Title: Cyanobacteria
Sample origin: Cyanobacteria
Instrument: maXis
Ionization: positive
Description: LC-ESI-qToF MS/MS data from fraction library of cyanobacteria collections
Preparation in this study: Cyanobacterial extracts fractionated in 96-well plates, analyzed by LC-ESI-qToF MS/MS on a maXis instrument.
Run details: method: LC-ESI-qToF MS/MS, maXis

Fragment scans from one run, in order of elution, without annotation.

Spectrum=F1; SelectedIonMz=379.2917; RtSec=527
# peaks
[377.1848, 18]
[351.2810, 13]
[339.2448, 13]
[338.2471, 17]
[337.2473, 100]
[331.2211, 21]
[314.2133, 20]
[313.2025, 16]
[301.2037, 21]
[295.1942, 16]
[279.2307, 16]
[277.1833, 19]
[252.1684, 15]
[238.1832, 13]
[237.1549, 16]
[235.1747, 14]
[167.1101, 14]
[96.0910, 13]

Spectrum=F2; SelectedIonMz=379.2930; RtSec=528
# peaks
[377.1361, 42]
[362.9313, 45]
[349.0847, 42]
[339.2455, 50]
[337.2545, 71]
[336.3022, 50]
[332.2212, 43]
[331.2151, 67]
[330.2516, 42]
[323.2686, 40]
[321.2354, 58]
[313.2086, 50]
[277.1758, 100]
[195.1016, 46]
[191.1812, 41]
[163.0791, 43]
[159.1123, 47]
[157.0986, 40]

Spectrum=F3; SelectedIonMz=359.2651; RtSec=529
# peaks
[357.3065, 100]
[357.2522, 78]
[357.1291, 58]
[353.1176, 49]
[341.3185, 48]
[319.2062, 48]
[313.2311, 47]
[302.2833, 49]
[297.2853, 48]
[282.2732, 67]
[275.2687, 52]
[273.2195, 50]
[254.1656, 47]
[245.2317, 51]
[201.1244, 49]
[189.0359, 49]
[135.1180, 57]
[103.0478, 50]

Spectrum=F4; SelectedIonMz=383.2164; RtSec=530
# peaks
[381.3724, 13]
[381.3012, 16]
[380.2871, 13]
[374.2167, 14]
[371.2199, 14]
[360.7776, 13]
[350.2666, 28]
[349.2723, 100]
[313.2030, 23]
[300.7323, 12]
[259.1023, 13]
[241.1922, 15]
[235.1715, 14]
[233.1566, 33]
[223.1472, 13]
[211.0568, 13]
[149.0237, 13]
[138.0802, 15]

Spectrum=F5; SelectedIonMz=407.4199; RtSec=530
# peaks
[405.2680, 57]
[405.1691, 53]
[378.2802, 65]
[377.8044, 59]
[365.2465, 54]
[351.2248, 61]
[347.2357, 51]
[345.1664, 57]
[335.2446, 51]
[322.1275, 52]
[239.2299, 100]
[227.1412, 54]
[221.1859, 81]
[220.1676, 66]
[206.1554, 49]
[185.1420, 64]
[153.1711, 53]
[151.9940, 58]

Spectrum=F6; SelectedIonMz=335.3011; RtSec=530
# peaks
[333.7670, 45]
[333.2777, 95]
[333.2357, 100]
[333.1167, 43]
[309.3137, 47]
[303.2279, 61]
[300.7491, 44]
[210.0894, 42]
[191.1945, 47]
[188.1396, 44]
[185.1445, 47]
[177.0835, 51]
[175.1483, 44]
[173.0955, 52]
[151.0461, 52]
[150.0282, 84]
[137.1372, 93]
[111.1205, 46]

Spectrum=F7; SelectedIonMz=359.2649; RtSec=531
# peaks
[357.2527, 36]
[357.1566, 39]
[344.2131, 36]
[341.2115, 38]
[329.2429, 38]
[321.2219, 47]
[320.1306, 38]
[305.3135, 37]
[300.2353, 43]
[298.7583, 37]
[283.2910, 39]
[282.2796, 100]
[249.2573, 54]
[247.2356, 39]
[245.2238, 57]
[222.8172, 41]
[175.1062, 44]
[135.1178, 41]

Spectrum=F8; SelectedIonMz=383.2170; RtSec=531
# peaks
[381.2789, 24]
[381.2277, 25]
[369.2605, 24]
[350.2754, 31]
[349.2715, 100]
[347.2278, 32]
[333.2488, 29]
[327.2703, 21]
[312.7451, 22]
[310.7815, 21]
[299.2816, 36]
[289.7391, 21]
[253.2337, 20]
[227.2189, 25]
[203.1550, 22]
[177.0941, 21]
[150.1257, 23]
[143.0210, 20]

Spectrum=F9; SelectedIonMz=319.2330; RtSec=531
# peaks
[317.2099, 100]
[317.1764, 42]
[299.2227, 38]
[274.7141, 46]
[272.8477, 41]
[219.1825, 34]
[211.0739, 47]
[208.9232, 40]
[201.0593, 38]
[188.8334, 34]
[187.1449, 35]
[181.9963, 36]
[177.1285, 36]
[171.1093, 42]
[171.0807, 33]
[131.0443, 37]

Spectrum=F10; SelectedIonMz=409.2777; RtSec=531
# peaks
[407.4103, 100]
[407.2473, 11]
[377.8349, 11]
[375.1906, 12]
[351.3139, 15]
[351.2850, 48]
[343.1436, 11]
[313.2453, 11]
[300.1560, 11]
[267.2801, 15]
[239.2246, 26]
[239.1848, 11]
[222.2177, 11]
[222.1822, 12]
[221.1721, 12]
[203.0019, 11]
[183.0283, 24]
[179.1785, 12]

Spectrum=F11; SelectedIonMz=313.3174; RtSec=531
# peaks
[311.2929, 100]
[295.2885, 10]
[293.2802, 12]
[277.2914, 8]
[275.2739, 14]
[268.2653, 12]
[267.2668, 19]
[219.2090, 7]
[193.1929, 7]
[165.1677, 13]
[159.1195, 7]
[141.1618, 8]
[137.1338, 18]
[130.0850, 7]
[123.1145, 19]
[111.1174, 25]
[110.1001, 11]
[109.1019, 23]

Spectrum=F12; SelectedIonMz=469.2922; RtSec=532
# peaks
[467.5367, 74]
[467.3407, 11]
[466.5358, 100]
[466.2934, 7]
[449.4072, 8]
[427.2999, 8]
[427.1981, 6]
[402.3111, 7]
[399.3319, 6]
[398.3426, 8]
[365.3265, 7]
[351.2398, 7]
[242.2780, 6]
[228.0868, 6]
[201.0035, 7]
[168.0965, 6]
[158.9617, 7]
[116.9820, 7]

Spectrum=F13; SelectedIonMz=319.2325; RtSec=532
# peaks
[317.2130, 100]
[317.1290, 37]
[317.1021, 37]
[278.3171, 42]
[277.2130, 38]
[276.1244, 38]
[255.1768, 42]
[199.1319, 39]
[191.0380, 41]
[188.1331, 39]
[161.0907, 40]
[145.0914, 42]
[132.0347, 46]
[108.0613, 42]
[99.1157, 35]

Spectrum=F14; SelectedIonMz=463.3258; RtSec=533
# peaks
[461.2903, 44]
[425.2781, 40]
[423.2814, 100]
[422.2982, 35]
[388.1375, 36]
[362.2952, 26]
[348.2974, 27]
[327.2651, 35]
[327.2326, 33]
[321.2254, 39]
[316.1539, 26]
[299.1548, 27]
[273.2036, 27]
[258.1014, 27]
[239.2409, 30]
[203.1188, 33]
[149.0264, 32]
[126.9483, 26]

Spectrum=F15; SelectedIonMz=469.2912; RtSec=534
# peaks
[469.2873, 39]
[467.5383, 90]
[467.3106, 10]
[466.5355, 100]
[466.3334, 15]
[433.3050, 11]
[430.2748, 8]
[428.2180, 11]
[337.2480, 15]
[214.2672, 10]
[201.0063, 8]
[191.0328, 8]
[188.1020, 8]
[177.0920, 9]
[175.1252, 9]
[148.1195, 8]
[129.9946, 9]
[71.0177, 9]

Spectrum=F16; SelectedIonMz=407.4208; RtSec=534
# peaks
[405.2988, 100]
[377.7549, 20]
[371.2690, 27]
[366.3316, 20]
[351.2931, 61]
[346.3583, 22]
[339.2164, 20]
[329.1717, 21]
[327.2399, 20]
[325.1810, 22]
[321.2132, 21]
[315.2419, 19]
[303.3398, 20]
[264.2485, 23]
[260.2408, 24]
[239.2209, 24]
[199.1715, 21]
[158.9669, 20]

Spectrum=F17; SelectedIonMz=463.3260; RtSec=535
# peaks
[424.2667, 78]
[423.2838, 90]
[408.2416, 90]
[389.2724, 100]
[374.2520, 74]
[353.1892, 63]
[336.1697, 75]
[327.2242, 93]
[325.2722, 69]
[321.2086, 91]
[294.2510, 61]
[293.1872, 64]
[228.2523, 64]
[223.1297, 64]
[188.1074, 61]
[176.0715, 86]
[141.0936, 69]
[123.1221, 65]

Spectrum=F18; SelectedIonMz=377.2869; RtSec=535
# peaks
[375.4152, 61]
[375.2659, 88]
[375.2141, 68]
[374.4059, 72]
[361.2771, 85]
[339.1877, 88]
[338.2570, 65]
[331.2575, 68]
[319.2245, 69]
[253.1394, 58]
[249.1446, 100]
[228.0840, 61]
[227.0636, 59]
[207.1740, 68]
[194.1321, 74]
[173.0959, 76]
[163.0817, 82]
[128.9872, 69]

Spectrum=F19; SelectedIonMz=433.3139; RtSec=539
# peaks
[431.3520, 78]
[431.2753, 43]
[431.1816, 58]
[430.3197, 49]
[401.3222, 44]
[401.1230, 41]
[395.2563, 51]
[381.1724, 44]
[372.2453, 55]
[359.2679, 43]
[322.2464, 39]
[312.2990, 41]
[270.0916, 40]
[226.9468, 100]
[171.1461, 39]
[130.0716, 56]
[126.0151, 69]
[99.0484, 47]

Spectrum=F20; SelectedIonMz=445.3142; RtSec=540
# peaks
[443.3230, 100]
[443.2872, 38]
[438.9589, 54]
[426.9423, 45]
[409.3810, 41]
[405.3175, 46]
[384.1690, 38]
[375.1990, 38]
[352.2399, 37]
[330.2622, 37]
[329.2417, 54]
[327.2755, 43]
[312.2005, 37]
[311.2592, 44]
[273.1802, 39]
[271.1617, 41]
[165.0871, 40]
[99.0523, 47]

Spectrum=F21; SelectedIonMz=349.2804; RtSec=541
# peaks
[347.2548, 100]
[347.1173, 22]
[306.2496, 22]
[305.2458, 26]
[304.1125, 22]
[265.8255, 19]
[260.2180, 21]
[235.1716, 21]
[193.1308, 28]
[191.1426, 23]
[176.1559, 24]
[175.1250, 25]
[159.1173, 21]
[158.1026, 27]
[151.0904, 29]
[149.0311, 21]
[142.0356, 21]
[109.1041, 21]

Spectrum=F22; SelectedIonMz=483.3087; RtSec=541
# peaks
[481.2637, 21]
[480.7349, 8]
[463.3169, 8]
[447.3212, 22]
[446.3633, 7]
[446.3094, 27]
[445.3803, 6]
[445.3062, 100]
[442.4630, 7]
[424.2418, 8]
[413.2624, 6]
[317.0880, 6]
[298.1505, 6]
[232.1458, 6]
[215.0195, 12]
[163.0867, 6]
[143.0879, 9]
[131.0878, 8]

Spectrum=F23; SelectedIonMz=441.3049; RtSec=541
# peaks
[439.2491, 95]
[438.4048, 63]
[403.2575, 66]
[402.2913, 66]
[402.2354, 100]
[381.3395, 67]
[368.3176, 72]
[333.2577, 61]
[333.1682, 63]
[332.2719, 63]
[292.2918, 91]
[287.0706, 82]
[285.2231, 63]
[275.1072, 72]
[214.1695, 61]
[193.1999, 61]
[187.1507, 69]
[121.0644, 79]

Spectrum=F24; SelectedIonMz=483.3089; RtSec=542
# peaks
[481.4508, 3]
[481.3471, 6]
[481.2614, 15]
[457.8047, 3]
[447.3209, 10]
[446.3058, 25]
[445.4219, 3]
[445.3036, 100]
[441.2971, 3]
[434.2903, 3]
[347.2393, 4]
[268.9907, 3]
[233.0316, 4]
[217.0185, 7]
[216.0163, 4]
[215.0199, 8]
[199.1487, 3]
[195.0394, 4]

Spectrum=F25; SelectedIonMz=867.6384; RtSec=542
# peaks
[643.4778, 7]
[506.2950, 9]
[493.2773, 7]
[483.3047, 8]
[467.2879, 7]
[466.5467, 10]
[453.2361, 7]
[447.3540, 8]
[446.3057, 32]
[445.3042, 100]
[445.2288, 7]
[443.2812, 8]
[433.3041, 7]
[377.1357, 7]
[226.9560, 7]
[193.0975, 8]
[155.0852, 7]
[153.0873, 8]

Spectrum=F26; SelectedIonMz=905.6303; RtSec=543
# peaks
[487.2997, 4]
[486.2964, 11]
[485.2939, 40]
[484.2980, 31]
[483.7883, 4]
[483.2953, 100]
[471.2293, 4]
[467.3506, 4]
[467.2689, 4]
[448.3233, 9]
[447.3208, 17]
[446.2899, 4]
[445.3067, 6]
[441.2994, 9]
[395.2277, 4]
[373.2817, 4]
[215.0186, 11]
[174.1416, 4]

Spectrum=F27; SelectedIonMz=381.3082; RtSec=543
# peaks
[379.2823, 47]
[379.2047, 66]
[366.3329, 35]
[365.3367, 35]
[341.2089, 46]
[280.2419, 40]
[231.2129, 42]
[215.1781, 36]
[205.1021, 40]
[193.1610, 44]
[189.1671, 75]
[175.1569, 40]
[175.1169, 40]
[163.1170, 35]
[157.0984, 38]
[147.1160, 100]
[121.1059, 77]
[74.9052, 40]

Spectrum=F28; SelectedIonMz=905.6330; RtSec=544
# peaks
[903.5847, 6]
[903.5457, 6]
[560.3433, 5]
[487.3126, 5]
[486.2918, 13]
[485.2973, 33]
[484.2946, 38]
[483.2965, 100]
[449.3198, 6]
[448.3248, 10]
[447.3210, 21]
[441.2991, 10]
[369.2455, 4]
[281.2819, 5]
[226.9469, 12]
[215.0178, 15]
[195.0376, 9]
[120.0878, 4]

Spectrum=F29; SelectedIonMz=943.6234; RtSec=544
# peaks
[509.2804, 4]
[508.3650, 4]
[486.2977, 11]
[485.2916, 23]
[484.3011, 32]
[483.2972, 100]
[451.2855, 4]
[448.3163, 10]
[447.3180, 12]
[430.9343, 4]
[345.7727, 4]
[241.0438, 4]
[218.0170, 4]
[215.0185, 15]
[210.0060, 4]
[205.0537, 4]
[198.9549, 4]
[193.0411, 5]

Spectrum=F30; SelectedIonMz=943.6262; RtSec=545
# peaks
[599.2255, 9]
[588.7670, 9]
[519.2962, 9]
[487.2938, 13]
[485.2979, 48]
[484.2982, 28]
[483.2956, 100]
[447.3200, 14]
[399.4231, 9]
[338.1796, 9]
[283.1703, 10]
[277.1003, 9]
[275.2720, 8]
[235.1426, 9]
[226.9493, 21]
[215.0203, 15]
[187.1614, 10]
[173.1061, 10]

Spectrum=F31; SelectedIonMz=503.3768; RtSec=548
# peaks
[501.3248, 56]
[500.7944, 54]
[469.3077, 69]
[466.2969, 49]
[465.2904, 48]
[439.1640, 63]
[432.3074, 100]
[371.2515, 51]
[331.2783, 48]
[327.2676, 56]
[273.1599, 51]
[252.8824, 46]
[225.0917, 50]
[200.1041, 46]
[197.0930, 52]
[189.1177, 52]
[169.0467, 48]
[158.9664, 46]

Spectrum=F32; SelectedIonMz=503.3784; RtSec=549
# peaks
[500.6071, 27]
[469.3001, 100]
[465.3025, 61]
[447.3203, 42]
[437.2422, 23]
[437.1964, 26]
[432.3043, 46]
[371.2663, 23]
[371.1627, 38]
[351.2092, 27]
[331.2853, 22]
[311.1496, 32]
[271.1872, 26]
[237.0081, 24]
[228.0532, 22]
[149.0550, 23]
[139.1503, 23]
[123.1120, 24]

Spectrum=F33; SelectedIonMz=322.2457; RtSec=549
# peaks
[320.2365, 55]
[291.9917, 25]
[291.2192, 41]
[290.2055, 90]
[279.2267, 24]
[275.1978, 27]
[274.7436, 30]
[263.2472, 50]
[263.2196, 28]
[262.2162, 100]
[241.2010, 29]
[241.1044, 24]
[191.1311, 25]
[164.1295, 24]
[164.0724, 46]
[150.0549, 47]
[109.0527, 24]
[108.0418, 62]

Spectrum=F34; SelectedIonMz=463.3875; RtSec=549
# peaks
[446.3677, 43]
[445.3658, 100]
[432.3003, 81]
[418.3687, 37]
[417.3656, 47]
[417.2762, 70]
[400.3574, 43]
[391.2343, 39]
[361.0830, 34]
[335.1529, 47]
[263.1685, 66]
[195.0360, 84]
[193.0849, 48]
[193.0380, 47]
[159.1244, 40]
[139.0780, 53]
[118.9973, 32]
[111.1225, 32]

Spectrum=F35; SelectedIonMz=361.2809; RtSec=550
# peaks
[359.3005, 67]
[359.2121, 55]
[352.2617, 46]
[342.3174, 79]
[341.3118, 62]
[315.1703, 52]
[305.2614, 50]
[305.1467, 45]
[303.2302, 100]
[280.2850, 46]
[228.1585, 53]
[226.9516, 77]
[174.1125, 46]
[158.9628, 78]
[149.0259, 72]
[138.1361, 46]
[131.0374, 50]
[131.0192, 44]

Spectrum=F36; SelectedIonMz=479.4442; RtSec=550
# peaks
[476.2859, 33]
[476.2598, 30]
[460.7888, 31]
[449.3179, 31]
[447.3177, 67]
[283.2147, 30]
[271.2235, 33]
[219.1383, 33]
[215.0183, 93]
[195.0363, 43]
[193.0371, 100]
[189.1342, 30]
[173.8317, 30]
[159.0818, 48]
[153.1758, 35]
[139.1082, 30]
[119.0009, 28]
[116.0284, 36]

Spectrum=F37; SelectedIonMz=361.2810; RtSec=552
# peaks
[359.2939, 57]
[359.2473, 57]
[359.2359, 55]
[359.2204, 83]
[342.3064, 57]
[341.3086, 75]
[325.2376, 46]
[303.2285, 84]
[285.2778, 96]
[267.2652, 100]
[243.1735, 47]
[181.0663, 46]
[170.1998, 47]
[158.9648, 85]
[149.0246, 44]
[133.1043, 54]
[132.1695, 43]
[107.9681, 44]

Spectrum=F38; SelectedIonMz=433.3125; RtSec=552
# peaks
[431.7854, 68]
[431.2916, 100]
[430.7856, 29]
[430.4261, 29]
[430.2366, 30]
[385.1518, 28]
[374.2011, 40]
[343.2690, 34]
[329.2791, 28]
[304.1989, 32]
[301.2912, 33]
[299.2573, 27]
[287.1612, 29]
[262.1886, 35]
[226.9516, 46]
[192.0704, 30]
[141.1229, 29]
[139.0801, 32]

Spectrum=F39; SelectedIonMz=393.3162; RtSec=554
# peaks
[391.2758, 31]
[391.1731, 39]
[376.7808, 30]
[375.2780, 51]
[365.3253, 29]
[327.2276, 32]
[291.1941, 100]
[290.1587, 28]
[252.1960, 29]
[250.1942, 45]
[221.1540, 48]
[193.0841, 32]
[183.0846, 30]
[139.0365, 29]
[137.0671, 47]
[135.0575, 30]
[123.0708, 32]
[123.0399, 32]

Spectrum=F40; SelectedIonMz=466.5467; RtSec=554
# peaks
[464.2759, 100]
[463.7791, 100]
[463.3054, 49]
[444.2417, 54]
[442.9721, 61]
[429.2212, 57]
[384.2496, 48]
[380.1736, 51]
[377.3124, 57]
[329.2496, 52]
[274.2655, 54]
[273.1793, 50]
[263.2651, 57]
[225.0556, 57]
[223.1585, 56]
[210.0574, 50]
[192.9754, 68]
[189.1394, 60]

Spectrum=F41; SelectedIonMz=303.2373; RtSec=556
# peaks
[301.2097, 17]
[301.1817, 16]
[301.1301, 100]
[301.0776, 17]
[285.2461, 17]
[284.1653, 21]
[274.1440, 16]
[259.2077, 18]
[255.2354, 17]
[253.2369, 20]
[251.0446, 20]
[247.1637, 16]
[227.2490, 14]
[212.2346, 14]
[164.9744, 20]
[133.0882, 22]
[112.1210, 16]
[109.0686, 18]

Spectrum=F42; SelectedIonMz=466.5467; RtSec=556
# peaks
[464.4000, 41]
[464.3616, 42]
[464.2849, 75]
[463.2853, 100]
[461.1690, 43]
[439.2333, 43]
[351.2469, 46]
[341.1565, 46]
[337.2836, 41]
[333.2971, 52]
[330.2364, 48]
[275.0671, 42]
[242.2777, 50]
[241.0066, 42]
[217.1608, 41]
[195.0957, 43]
[154.0363, 51]
[131.0785, 40]

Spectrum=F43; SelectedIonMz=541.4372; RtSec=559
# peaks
[539.3672, 69]
[539.2849, 41]
[475.3074, 38]
[470.2995, 41]
[459.3524, 38]
[455.8542, 48]
[425.2471, 42]
[351.2555, 42]
[339.2783, 100]
[292.0645, 47]
[214.8721, 37]
[209.1138, 43]
[199.1119, 58]
[177.1239, 40]
[152.0876, 48]
[143.0569, 82]
[133.9806, 42]
[97.0981, 38]

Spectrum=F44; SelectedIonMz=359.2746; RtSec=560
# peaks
[357.2572, 53]
[343.2094, 60]
[342.3086, 37]
[341.2958, 100]
[319.2591, 42]
[315.2257, 74]
[313.0698, 34]
[295.9154, 31]
[291.0690, 38]
[288.9263, 35]
[245.0764, 30]
[237.1377, 30]
[202.0428, 44]
[185.1056, 56]
[167.0023, 30]
[158.9698, 38]
[151.0600, 30]
[141.9718, 34]

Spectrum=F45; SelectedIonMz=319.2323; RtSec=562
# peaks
[317.2121, 39]
[317.1242, 100]
[316.2593, 65]
[237.0024, 67]
[191.0874, 51]
[189.1262, 48]
[172.1259, 68]
[141.0698, 57]
[135.1156, 51]
[123.0777, 51]
[118.9937, 72]

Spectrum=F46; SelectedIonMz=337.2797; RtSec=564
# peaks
[335.2510, 100]
[335.1446, 11]
[329.3157, 9]
[321.1832, 10]
[320.7901, 10]
[317.1972, 14]
[305.2553, 28]
[300.2325, 10]
[291.2112, 11]
[287.2332, 10]
[281.1588, 11]
[261.8638, 11]
[250.9347, 11]
[214.8805, 13]
[211.1466, 9]
[184.0745, 15]
[140.8550, 9]
[109.1041, 10]

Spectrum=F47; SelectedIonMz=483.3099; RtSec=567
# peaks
[481.5553, 11]
[481.2558, 20]
[481.1494, 8]
[480.5502, 13]
[480.3380, 13]
[458.3326, 9]
[449.3233, 11]
[448.3182, 40]
[447.3177, 100]
[443.3589, 9]
[442.2998, 9]
[440.3315, 17]
[439.3188, 12]
[363.2041, 9]
[205.0831, 14]
[193.2055, 10]
[160.0799, 12]
[123.0977, 9]

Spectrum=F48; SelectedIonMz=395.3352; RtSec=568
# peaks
[393.2050, 62]
[377.3445, 15]
[377.3174, 23]
[335.3029, 100]
[321.2498, 20]
[308.3073, 14]
[293.3045, 19]
[292.3154, 13]
[280.2520, 14]
[253.2309, 15]
[253.0695, 13]
[248.2442, 14]
[218.1502, 13]
[212.0493, 16]
[178.0965, 15]
[172.1115, 15]
[125.0703, 14]
[97.1018, 15]

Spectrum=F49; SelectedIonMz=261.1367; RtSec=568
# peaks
[259.2816, 23]
[259.1085, 34]
[254.0547, 24]
[204.0726, 21]
[203.0713, 100]
[199.2049, 27]
[109.0334, 38]

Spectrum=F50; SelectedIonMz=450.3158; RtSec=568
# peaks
[448.3226, 63]
[447.3180, 100]
[415.2646, 6]
[412.2598, 6]
[411.2545, 7]
[395.2395, 7]
[393.2387, 25]
[392.2305, 27]
[377.2007, 6]
[332.2737, 5]
[331.2619, 6]
[324.1660, 5]
[286.7133, 5]
[205.1108, 6]
[192.1119, 6]
[185.1366, 6]
[167.1115, 5]
[140.0391, 6]

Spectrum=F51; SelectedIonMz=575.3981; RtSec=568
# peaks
[573.4344, 28]
[505.2980, 30]
[505.2258, 43]
[469.1502, 31]
[444.2640, 26]
[405.2573, 25]
[379.1696, 37]
[326.1857, 25]
[325.1733, 25]
[321.1713, 29]
[320.2878, 25]
[311.2448, 25]
[249.0944, 25]
[150.1259, 26]
[149.0990, 25]
[143.0560, 100]
[115.0260, 27]
[97.0116, 30]

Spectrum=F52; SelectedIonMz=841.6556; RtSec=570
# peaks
[770.8691, 5]
[702.8591, 5]
[459.3123, 5]
[449.3217, 6]
[448.3251, 35]
[447.4189, 6]
[447.3187, 100]
[445.3030, 6]
[430.9127, 5]
[419.3168, 8]
[418.3184, 13]
[417.3073, 20]
[406.2313, 5]
[362.9305, 5]
[289.1406, 5]
[256.2666, 5]
[226.9523, 6]
[150.0650, 5]

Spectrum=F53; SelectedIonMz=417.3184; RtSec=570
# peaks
[415.3491, 86]
[415.1838, 99]
[388.2391, 91]
[385.3159, 100]
[358.2698, 59]
[353.3015, 64]
[339.2787, 59]
[321.2432, 61]
[313.2926, 61]
[303.2635, 64]
[281.9102, 65]
[264.1386, 58]
[237.1163, 59]
[221.1270, 78]
[167.0460, 61]
[164.1557, 75]
[149.0240, 58]
[133.0817, 65]

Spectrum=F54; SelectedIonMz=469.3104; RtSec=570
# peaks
[467.5412, 72]
[467.3649, 23]
[467.2883, 34]
[466.5343, 100]
[466.3605, 31]
[408.4457, 18]
[407.3314, 25]
[380.4302, 25]
[357.2426, 16]
[334.3036, 16]
[307.3050, 17]
[294.0328, 18]
[277.2234, 17]
[268.0328, 16]
[259.1380, 17]
[214.2542, 22]
[172.1176, 75]
[163.0157, 19]

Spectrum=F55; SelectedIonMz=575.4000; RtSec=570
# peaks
[573.8560, 42]
[573.3918, 39]
[567.3124, 26]
[540.3609, 29]
[526.5854, 27]
[507.3575, 29]
[504.3328, 25]
[414.2665, 28]
[395.2957, 25]
[343.1889, 24]
[267.1118, 24]
[237.1347, 27]
[151.1395, 26]
[143.0555, 62]
[143.0119, 24]
[139.1063, 24]
[115.0252, 100]
[109.0959, 27]

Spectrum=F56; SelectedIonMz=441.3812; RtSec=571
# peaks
[426.3420, 26]
[425.3383, 74]
[424.3178, 19]
[423.3174, 18]
[408.3324, 23]
[407.3243, 100]
[379.3274, 20]
[350.2978, 20]
[349.2912, 18]
[335.3377, 32]
[333.2879, 25]
[308.3006, 32]
[307.3109, 38]
[280.3033, 44]
[275.2723, 21]
[150.1324, 18]
[149.0944, 19]
[109.1004, 20]

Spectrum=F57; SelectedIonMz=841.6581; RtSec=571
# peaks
[837.5485, 4]
[469.3011, 6]
[449.3173, 9]
[448.3239, 19]
[447.3202, 100]
[430.9128, 5]
[427.2935, 5]
[419.3118, 10]
[418.3104, 7]
[417.3082, 9]
[414.2665, 7]
[411.7841, 5]
[385.2489, 6]
[385.2245, 6]
[221.0752, 4]
[167.0717, 4]
[149.1382, 5]
[140.0304, 5]

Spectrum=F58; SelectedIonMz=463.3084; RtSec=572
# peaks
[463.3023, 100]
[461.3289, 17]
[415.2748, 10]
[399.3559, 9]
[399.0498, 9]
[348.2079, 12]
[333.2968, 9]
[309.2809, 8]
[281.9065, 8]
[271.9879, 8]
[249.1196, 9]
[227.0934, 9]
[214.1229, 9]
[199.0955, 9]
[179.1575, 9]
[175.1434, 9]
[125.0344, 9]
[111.1144, 10]

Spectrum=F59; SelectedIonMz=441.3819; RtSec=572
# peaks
[439.3091, 17]
[426.3392, 33]
[425.3371, 75]
[423.3243, 18]
[407.3252, 100]
[351.2998, 14]
[334.2893, 12]
[333.2904, 39]
[323.2963, 14]
[308.2936, 33]
[307.3072, 18]
[287.2394, 19]
[281.3060, 14]
[280.2990, 29]
[275.2686, 16]
[179.1788, 14]
[135.1156, 14]
[118.0495, 23]

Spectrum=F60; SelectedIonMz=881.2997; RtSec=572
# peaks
[476.1026, 3]
[475.0979, 15]
[474.1043, 20]
[473.1036, 80]
[472.1078, 34]
[471.1045, 100]
[469.2993, 2]
[455.2793, 2]
[448.3232, 2]
[447.3193, 6]
[288.0320, 3]
[286.0336, 5]
[270.0259, 3]
[268.0243, 4]
[226.9498, 2]
[173.1201, 4]
[172.1148, 27]
[116.0516, 4]
